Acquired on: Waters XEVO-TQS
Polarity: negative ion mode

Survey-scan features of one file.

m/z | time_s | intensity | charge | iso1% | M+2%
450.504 | 808 | 1.9e6 | - | - | -
200.007 | 808 | 1.9e6 | - | - | -
162.412 | 810 | 3.9e6 | - | - | -
450.038 | 810 | 1.6e6 | - | - | -
221.765 | 810 | 1.4e6 | - | - | -
197.479 | 812 | 3.1e6 | - | - | -
195.882 | 812 | 2.7e6 | - | - | -
162.345 | 812 | 2.6e6 | - | - | -
196.081 | 812 | 2.5e6 | - | - | -
162.279 | 812 | 1.8e6 | - | - | -
163.210 | 812 | 1.7e6 | - | - | -
161.214 | 812 | 1.6e6 | - | - | -
199.608 | 812 | 1.4e6 | - | - | -
195.815 | 814 | 2.7e6 | - | - | -
255.899 | 814 | 2.3e6 | - | - | -
160.748 | 816 | 4.0e6 | - | - | -
195.482 | 816 | 2.2e6 | - | - | -
165.073 | 816 | 1.5e6 | - | - | -
160.416 | 818 | 4.3e6 | - | - | -
160.549 | 818 | 3.7e6 | - | - | -
164.541 | 818 | 3.0e6 | - | - | -
255.965 | 818 | 2.9e6 | - | - | -
257.961 | 818 | 2.9e6 | - | - | -
196.015 | 818 | 2.8e6 | - | - | -
197.545 | 818 | 2.4e6 | - | - | -
422.229 | 818 | 1.8e6 | - | - | -
259.758 | 818 | 1.8e6 | - | - | -
255.499 | 820 | 2.7e6 | - | - | -
259.492 | 822 | 1.4e6 | - | - | -
257.562 | 824 | 3.1e6 | - | - | -
257.629 | 824 | 2.8e6 | - | - | -
199.674 | 824 | 1.8e6 | - | - | -
260.024 | 824 | 1.5e6 | - | - | -
199.342 | 824 | 1.4e6 | - | - | -
257.828 | 826 | 3.8e6 | - | - | -
258.094 | 828 | 2.9e6 | - | - | -
257.895 | 828 | 2.6e6 | - | - | -
197.878 | 830 | 2.6e6 | - | - | -
257.296 | 830 | 1.7e6 | - | - | -
200.074 | 830 | 1.7e6 | - | - | -
